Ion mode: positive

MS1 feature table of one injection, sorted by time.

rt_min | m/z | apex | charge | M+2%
4.39 | 813.113 | 1.8e1 | - | -
4.40 | 566.156 | 6.0e1 | - | -
4.40 | 337.052 | 4.3e1 | - | -
4.40 | 664.065 | 4.1e1 | - | -
4.40 | 516.020 | 1.4e1 | - | -
4.41 | 755.173 | 5.4e1 | - | -
4.41 | 665.077 | 2.4e1 | - | -
4.41 | 799.125 | 2.4e1 | - | -
4.42 | 1574.385 | 5.6e1 | - | -
4.42 | 771.201 | 4.7e1 | - | -
4.42 | 1434.289 | 2.5e1 | - | -
4.42 | 930.119 | 1.3e1 | - | -
4.43 | 647.150 | 7.3e1 | - | -
4.43 | 801.180 | 5.6e1 | 1 | -
4.43 | 840.113 | 5.4e1 | - | -
4.43 | 651.600 | 1.8e1 | - | -
4.44 | 785.183 | 4.8e1 | - | -
4.44 | 464.114 | 2.4e1 | - | -
4.46 | 649.190 | 1.6e1 | - | -
4.46 | 804.407 | 3.4e1 | - | -
4.47 | 111.015 | 2.7e1 | - | -
4.47 | 556.182 | 1.3e1 | - | -
4.48 | 113.963 | 5.7e1 | - | -
4.48 | 111.018 | 3.4e1 | - | -
4.48 | 209.081 | 1.3e1 | - | -
4.49 | 611.146 | 5.3e1 | - | -
4.49 | 141.960 | 3.0e1 | - | -
4.49 | 158.000 | 1.8e1 | - | -
4.50 | 496.204 | 6.8e1 | - | -
4.50 | 186.951 | 2.3e1 | - | -
4.50 | 578.149 | 1.8e1 | - | -
4.50 | 737.743 | 1.3e1 | - | -
4.53 | 653.127 | 7.4e1 | 1 | -
4.53 | 597.152 | 2.1e1 | - | -
4.53 | 177.053 | 1.5e1 | - | -
4.54 | 715.128 | 4.9e1 | - | -
4.54 | 309.057 | 2.5e1 | - | -
4.55 | 279.165 | 6.7e1 | - | -
4.55 | 566.159 | 2.2e1 | - | -
4.57 | 423.124 | 4.1e1 | - | -
4.58 | 496.211 | 7.0e1 | - | -
4.58 | 789.179 | 2.3e1 | - | -
4.59 | 111.982 | 1.6e1 | - | -
4.60 | 115.964 | 1.4e1 | - | -
4.60 | 790.219 | 1.3e1 | - | -
4.63 | 163.130 | 5.2e1 | - | -
4.63 | 356.222 | 6.0e1 | - | -
4.63 | 370.238 | 3.6e1 | - | -
4.63 | 107.067 | 2.1e1 | - | -
4.65 | 340.073 | 7.9e1 | - | -
4.65 | 110.013 | 1.2e1 | - | -
4.66 | 505.192 | 4.2e1 | - | -
4.66 | 317.066 | 1.3e1 | - | -
4.67 | 358.136 | 6.8e1 | - | -
4.67 | 594.144 | 5.9e1 | - | -
4.67 | 543.175 | 5.9e1 | - | -
4.68 | 788.203 | 7.0e1 | - | -
4.68 | 165.051 | 5.5e1 | - | -
4.68 | 609.174 | 4.9e1 | - | -
4.68 | 111.015 | 2.5e1 | - | -
4.69 | 289.986 | 3.8e1 | - | -
4.69 | 305.978 | 2.6e1 | - | -
4.70 | 313.142 | 3.0e1 | - | -
4.70 | 316.038 | 1.3e1 | - | -
4.71 | 540.224 | 3.7e1 | - | -
4.72 | 578.146 | 2.1e1 | - | -
4.73 | 754.257 | 2.4e1 | - | -
4.74 | 533.187 | 1.7e1 | - | -
4.75 | 656.177 | 1.9e1 | - | -
4.76 | 625.161 | 2.6e1 | - | -
4.77 | 756.312 | 1.6e1 | - | -
4.78 | 111.976 | 1.6e1 | - | -
4.79 | 321.061 | 5.5e1 | 1 | -
4.79 | 128.950 | 5.2e1 | - | -
4.79 | 115.959 | 1.3e1 | - | -
4.81 | 112.013 | 1.5e1 | - | -
4.81 | 114.970 | 1.4e1 | - | -
4.85 | 433.132 | 2.0e1 | - | -
4.85 | 854.130 | 6.8e1 | - | -
4.85 | 1601.411 | 4.8e1 | - | -
4.85 | 678.075 | 3.4e1 | - | -
4.85 | 428.064 | 3.1e1 | - | -
4.86 | 1294.348 | 2.2e1 | - | -
4.86 | 849.195 | 1.2e1 | - | -
4.87 | 1572.400 | 6.0e1 | 1 | -
4.87 | 1625.338 | 4.4e1 | - | -
4.87 | 813.157 | 3.0e1 | - | -
4.88 | 1541.394 | 7.2e1 | - | -
4.88 | 1264.325 | 4.2e1 | - | -
4.88 | 1511.390 | 3.1e1 | - | -
4.89 | 1595.331 | 5.9e1 | 1 | 47
4.89 | 797.661 | 4.2e1 | 1 | -
4.89 | 1543.387 | 3.6e1 | - | -
4.89 | 413.065 | 3.3e1 | 2 | -
4.89 | 776.839 | 3.3e1 | - | -
4.89 | 1565.338 | 2.7e1 | - | -
4.89 | 786.200 | 1.8e1 | - | -
4.90 | 794.168 | 7.3e1 | - | -
4.90 | 810.149 | 2.2e1 | - | -
4.90 | 648.068 | 2.7e1 | - | -
4.92 | 509.122 | 6.7e1 | - | -
4.93 | 677.178 | 4.7e1 | - | -
4.94 | 463.105 | 3.6e1 | - | -
4.95 | 242.113 | 6.7e1 | - | -
4.95 | 384.182 | 1.7e1 | - | -
4.95 | 112.955 | 1.3e1 | - | -
4.96 | 207.059 | 6.7e1 | - | -
4.96 | 433.070 | 3.9e1 | - | -
4.96 | 225.073 | 3.4e1 | - | -
4.96 | 186.955 | 3.5e1 | - | -
4.97 | 579.158 | 2.9e1 | - | -
4.97 | 343.129 | 1.7e1 | - | -
4.98 | 111.982 | 1.5e1 | - | -
4.99 | 355.113 | 6.1e1 | - | -
5.00 | 182.190 | 4.7e1 | - | -
5.00 | 693.173 | 1.5e1 | 1 | -
5.01 | 773.197 | 2.0e1 | - | -
5.01 | 115.965 | 1.6e1 | - | -
5.02 | 141.954 | 2.7e1 | - | -
5.02 | 511.223 | 2.6e1 | - | -
5.03 | 438.095 | 4.6e1 | - | -
5.03 | 207.100 | 3.7e1 | - | -
5.03 | 649.238 | 1.9e1 | - | -
5.03 | 114.968 | 1.4e1 | - | -
5.05 | 569.304 | 3.8e1 | - | -
5.05 | 578.166 | 3.6e1 | - | -
5.05 | 701.169 | 2.3e1 | - | -
5.07 | 111.017 | 3.9e1 | - | -
5.07 | 341.130 | 2.5e1 | - | -
5.08 | 596.166 | 3.3e1 | - | -
5.08 | 110.014 | 1.2e1 | - | -
5.09 | 689.184 | 2.0e1 | - | -
5.10 | 509.117 | 7.3e1 | - | -
5.10 | 117.952 | 1.8e1 | - | -
5.12 | 127.038 | 1.7e1 | - | -
5.12 | 177.052 | 2.5e1 | - | -
5.14 | 130.964 | 4.7e1 | - | -
5.15 | 569.183 | 7.8e1 | - | -
5.15 | 788.210 | 2.8e1 | - | -
5.16 | 787.192 | 5.5e1 | - | -
5.16 | 112.014 | 2.4e1 | - | -
5.17 | 158.005 | 1.7e1 | - | -
5.18 | 639.197 | 4.7e1 | - | -
5.18 | 186.956 | 4.5e1 | - | -
5.18 | 793.189 | 3.0e1 | - | -
5.18 | 141.954 | 2.8e1 | - | -
5.18 | 639.181 | 4.4e1 | - | -
5.19 | 588.311 | 2.2e1 | - | -
5.19 | 111.984 | 1.5e1 | - | -
5.20 | 503.186 | 2.7e1 | - | -
5.20 | 114.970 | 1.3e1 | - | -
5.21 | 297.218 | 3.6e1 | - | -
5.22 | 115.962 | 1.2e1 | - | -
5.23 | 433.116 | 2.4e1 | - | -
5.23 | 351.073 | 1.9e1 | - | -
5.24 | 801.239 | 4.2e1 | - | -
5.24 | 263.968 | 4.1e1 | - | -
5.25 | 209.149 | 5.9e1 | - | -
5.28 | 149.053 | 1.5e1 | - | -
5.29 | 633.081 | 3.2e1 | - | -
5.29 | 433.152 | 2.9e1 | - | -
5.29 | 383.139 | 1.5e1 | - | -
5.30 | 588.070 | 7.9e1 | - | -
5.30 | 522.237 | 5.8e1 | - | -
5.30 | 757.186 | 5.2e1 | - | -
5.30 | 1532.287 | 3.1e1 | - | -
5.30 | 112.009 | 1.4e1 | - | -
5.31 | 1040.180 | 5.7e1 | - | -
5.31 | 1007.230 | 4.2e1 | - | -
5.31 | 1242.369 | 1.2e1 | - | -
5.33 | 605.080 | 1.2e1 | - | -
5.34 | 507.110 | 4.3e1 | - | -
5.34 | 743.252 | 1.2e1 | - | -
5.36 | 133.099 | 6.7e1 | - | -
5.36 | 993.297 | 2.3e1 | - | -
5.36 | 143.956 | 1.3e1 | - | -
5.37 | 266.060 | 2.3e1 | - | -
5.38 | 137.092 | 1.6e1 | - | -
5.38 | 139.984 | 1.3e1 | - | -
5.39 | 331.073 | 1.7e1 | - | -
5.40 | 158.001 | 1.6e1 | - | -
5.40 | 835.245 | 2.9e1 | - | -
5.40 | 837.255 | 1.9e1 | - | -
5.40 | 169.978 | 1.4e1 | - | -
5.41 | 801.226 | 1.5e1 | - | -
5.42 | 100.506 | 1.3e1 | - | -
5.43 | 128.950 | 6.5e1 | - | -
5.43 | 186.957 | 4.2e1 | - | -
5.43 | 141.959 | 3.7e1 | - | -
5.45 | 111.981 | 2.3e1 | - | -
5.47 | 720.210 | 5.9e1 | - | -
5.47 | 491.114 | 3.9e1 | - | -
5.47 | 681.183 | 1.6e1 | - | -
5.50 | 141.955 | 3.2e1 | - | -
5.50 | 156.966 | 1.3e1 | - | -
5.51 | 115.957 | 1.6e1 | - | -
5.51 | 479.105 | 1.5e1 | - | -
5.53 | 711.170 | 5.1e1 | - | -
5.53 | 516.150 | 5.0e1 | - | -
5.53 | 963.273 | 2.6e1 | - | -
5.53 | 209.086 | 1.4e1 | - | -
5.54 | 671.189 | 5.3e1 | - | -
5.54 | 492.105 | 2.2e1 | - | -
5.54 | 790.127 | 1.9e1 | - | -
5.54 | 177.055 | 1.6e1 | - | -
5.55 | 714.196 | 3.4e1 | - | -
5.55 | 653.189 | 1.8e1 | - | -
5.56 | 111.016 | 4.6e1 | - | -
5.56 | 756.260 | 1.4e1 | - | -
5.56 | 186.952 | 4.0e1 | - | -
5.59 | 592.195 | 2.2e1 | - | -
5.59 | 157.999 | 1.7e1 | - | -
5.59 | 597.140 | 1.6e1 | - | -
5.63 | 681.168 | 1.9e1 | - | -
5.63 | 115.962 | 1.3e1 | - | -
5.67 | 599.293 | 6.9e1 | - | -
5.67 | 130.964 | 6.1e1 | - | -
5.68 | 772.238 | 3.3e1 | - | -
5.68 | 835.237 | 1.2e1 | - | -
5.69 | 660.171 | 3.7e1 | - | -
5.72 | 431.178 | 4.8e1 | - | -
5.72 | 423.174 | 1.9e1 | - | -
5.72 | 100.505 | 1.8e1 | - | -
5.72 | 157.999 | 1.5e1 | - | -
5.73 | 711.181 | 5.7e1 | - | -
5.73 | 493.128 | 4.7e1 | - | -
5.74 | 110.016 | 1.9e1 | - | -
5.74 | 159.963 | 1.3e1 | - | -
5.76 | 285.167 | 3.7e1 | - | -
5.78 | 331.076 | 7.0e1 | - | -
5.80 | 581.138 | 1.4e1 | - | -
5.81 | 451.248 | 3.5e1 | - | -
5.82 | 186.953 | 4.9e1 | - | -
5.82 | 145.930 | 1.7e1 | - | -
5.83 | 141.958 | 4.8e1 | - | -
5.83 | 831.198 | 1.9e1 | - | -
5.84 | 759.191 | 2.8e1 | - | -
5.88 | 113.962 | 6.0e1 | - | -
5.88 | 1547.801 | 2.4e1 | - | -
5.89 | 112.954 | 1.2e1 | - | -
5.91 | 237.950 | 7.3e1 | - | -
5.91 | 329.977 | 6.5e1 | - | -
5.91 | 121.027 | 3.9e1 | - | -
5.94 | 527.156 | 2.3e1 | - | -
5.94 | 115.964 | 1.8e1 | - | -
5.94 | 689.203 | 3.5e1 | - | -
5.94 | 829.272 | 2.9e1 | - | -
5.96 | 367.096 | 3.9e1 | - | -
6.00 | 130.965 | 6.0e1 | - | -
6.02 | 145.928 | 1.8e1 | - | -
6.05 | 700.188 | 5.9e1 | - | -
6.05 | 469.112 | 5.8e1 | - | -
6.05 | 631.161 | 4.7e1 | 1 | -
6.05 | 143.954 | 1.3e1 | - | -
6.05 | 469.102 | 5.1e1 | - | -
6.07 | 141.955 | 3.6e1 | - | -
6.07 | 111.983 | 1.7e1 | - | -
6.07 | 159.959 | 1.6e1 | - | -
6.08 | 659.192 | 4.5e1 | - | -
6.08 | 186.953 | 4.4e1 | - | -
6.08 | 353.084 | 3.3e1 | - | -
6.11 | 527.153 | 2.0e1 | - | -
6.12 | 158.001 | 1.9e1 | - | -
6.13 | 156.965 | 1.5e1 | - | -
6.16 | 171.989 | 1.3e1 | - | -
6.18 | 139.979 | 1.8e1 | - | -
6.21 | 111.979 | 2.1e1 | - | -
6.22 | 169.973 | 1.8e1 | - | -
6.22 | 100.504 | 1.3e1 | - | -
6.22 | 130.965 | 6.1e1 | - | -
6.22 | 557.162 | 3.9e1 | - | -
6.22 | 141.960 | 3.7e1 | - | -
6.24 | 169.977 | 1.4e1 | - | -
6.25 | 557.153 | 4.7e1 | - | -
6.27 | 114.969 | 1.5e1 | - | -
6.29 | 111.017 | 5.7e1 | - | -
6.29 | 110.016 | 1.8e1 | - | -
6.31 | 331.078 | 2.0e1 | - | -
6.31 | 797.255 | 1.3e1 | - | -
6.32 | 179.140 | 6.3e1 | - | -
6.32 | 161.129 | 4.5e1 | - | -
6.33 | 301.250 | 7.0e1 | - | -
6.33 | 197.151 | 3.8e1 | - | -
6.33 | 714.273 | 5.8e1 | 1 | -
6.33 | 683.346 | 4.4e1 | - | -
6.33 | 283.236 | 2.4e1 | - | -
6.33 | 612.163 | 1.9e1 | - | -
6.35 | 895.253 | 2.0e1 | - | -
6.36 | 669.164 | 7.7e1 | - | -
6.36 | 344.202 | 1.9e1 | - | -
6.38 | 114.970 | 1.4e1 | - | -
6.38 | 112.957 | 1.7e1 | - | -
6.40 | 111.017 | 5.7e1 | - | -
6.40 | 832.143 | 2.4e1 | - | -
6.41 | 873.163 | 7.8e1 | 1 | -
6.41 | 141.955 | 4.5e1 | - | -
6.41 | 255.211 | 4.3e1 | - | -
6.41 | 605.292 | 2.8e1 | - | -
6.42 | 547.283 | 7.7e1 | - | -
6.44 | 156.966 | 1.4e1 | - | -
6.45 | 158.001 | 2.1e1 | - | -
6.45 | 145.929 | 1.7e1 | - | -
6.47 | 729.199 | 5.4e1 | 1 | -
6.47 | 110.017 | 1.9e1 | - | -
6.48 | 419.095 | 4.1e1 | - | -
6.48 | 112.013 | 3.3e1 | - | -
6.49 | 166.083 | 1.3e1 | - | -
6.50 | 186.957 | 4.7e1 | - | -
6.50 | 111.980 | 1.7e1 | - | -
6.52 | 159.963 | 1.7e1 | - | -
6.55 | 112.017 | 2.2e1 | - | -
6.55 | 186.953 | 5.6e1 | - | -
6.56 | 100.507 | 1.7e1 | - | -
6.57 | 141.957 | 4.7e1 | - | -
6.57 | 171.992 | 1.7e1 | - | -
6.58 | 111.984 | 2.3e1 | - | -
6.58 | 112.952 | 1.9e1 | - | -
6.60 | 139.982 | 1.9e1 | - | -
6.63 | 567.301 | 3.8e1 | - | -
6.64 | 549.299 | 6.8e1 | - | -
6.64 | 315.231 | 4.6e1 | - | -
6.64 | 800.285 | 2.9e1 | - | -
6.64 | 145.930 | 2.1e1 | - | -
6.64 | 171.980 | 1.3e1 | - | -
6.65 | 801.293 | 3.1e1 | - | -
6.66 | 258.885 | 1.3e1 | - | -
6.66 | 169.975 | 2.0e1 | - | -
6.67 | 114.970 | 1.9e1 | - | -
6.67 | 301.247 | 1.8e1 | - | -
6.69 | 111.979 | 2.4e1 | - | -
6.69 | 112.957 | 2.0e1 | - | -
6.69 | 471.205 | 1.2e1 | - | -
6.69 | 130.007 | 1.2e1 | - | -
6.71 | 145.926 | 1.6e1 | - | -
6.71 | 139.988 | 1.6e1 | - | -
6.75 | 130.965 | 6.4e1 | - | -
6.77 | 156.958 | 1.3e1 | - | -
6.79 | 159.958 | 1.8e1 | - | -
6.79 | 112.952 | 1.2e1 | - | -
6.80 | 115.962 | 2.3e1 | - | -
6.82 | 128.949 | 6.5e1 | - | -
6.82 | 143.957 | 1.3e1 | - | -
6.90 | 157.997 | 1.7e1 | - | -
6.92 | 139.984 | 1.5e1 | - | -
6.93 | 110.016 | 2.3e1 | - | -
6.93 | 114.968 | 1.4e1 | - | -
6.94 | 112.955 | 2.1e1 | - | -
6.95 | 145.930 | 1.7e1 | - | -
6.95 | 171.992 | 1.6e1 | - | -
6.97 | 285.166 | 3.0e1 | - | -
6.97 | 115.963 | 2.1e1 | - | -
6.98 | 186.957 | 3.9e1 | - | -
6.98 | 100.507 | 2.1e1 | - | -
6.99 | 141.961 | 4.6e1 | - | -
7.04 | 169.977 | 1.6e1 | - | -
7.07 | 330.062 | 2.1e1 | - | -
7.08 | 714.050 | 3.2e1 | - | -
7.11 | 186.954 | 5.5e1 | - | -
7.11 | 549.131 | 3.5e1 | - | -
7.12 | 156.965 | 1.4e1 | - | -
7.13 | 112.014 | 2.9e1 | - | -
7.15 | 301.067 | 3.2e1 | - | -
7.15 | 680.426 | 2.4e1 | - | -
7.15 | 157.079 | 1.3e1 | - | -
7.15 | 362.128 | 1.3e1 | - | -
7.16 | 360.269 | 5.4e1 | - | -
7.16 | 235.165 | 3.0e1 | - | -
7.16 | 159.118 | 3.0e1 | - | -
7.16 | 135.115 | 2.7e1 | - | -
7.16 | 374.290 | 2.4e1 | - | -
7.16 | 133.098 | 2.0e1 | - | -
7.16 | 594.288 | 1.7e1 | - | -
7.17 | 385.147 | 7.6e1 | - | -
7.17 | 149.130 | 6.1e1 | - | -
7.17 | 715.365 | 4.4e1 | 1 | -
7.17 | 387.141 | 3.3e1 | - | -
7.17 | 505.354 | 2.9e1 | - | -
7.18 | 307.084 | 3.7e1 | - | -
7.18 | 277.210 | 2.3e1 | - | -
7.18 | 424.151 | 1.9e1 | - | -
7.20 | 557.154 | 5.8e1 | - | -
7.20 | 497.136 | 6.8e1 | 1 | -
7.20 | 171.989 | 1.2e1 | - | -
7.21 | 598.311 | 1.6e1 | - | -
7.21 | 114.968 | 1.5e1 | - | -
7.23 | 258.885 | 1.3e1 | - | -
7.26 | 110.018 | 2.2e1 | - | -
7.27 | 128.950 | 6.2e1 | - | -
7.28 | 186.957 | 4.8e1 | - | -
7.28 | 141.961 | 4.7e1 | - | -
7.29 | 112.959 | 1.5e1 | - | -
7.31 | 143.955 | 1.4e1 | - | -
7.32 | 141.955 | 3.8e1 | - | -
7.34 | 113.962 | 7.1e1 | - | -
7.34 | 111.979 | 2.0e1 | - | -
7.35 | 130.965 | 6.6e1 | - | -
7.35 | 112.015 | 3.6e1 | - | -
7.35 | 111.517 | 1.3e1 | - | -
7.38 | 226.175 | 1.9e1 | - | -
7.38 | 114.972 | 1.6e1 | - | -
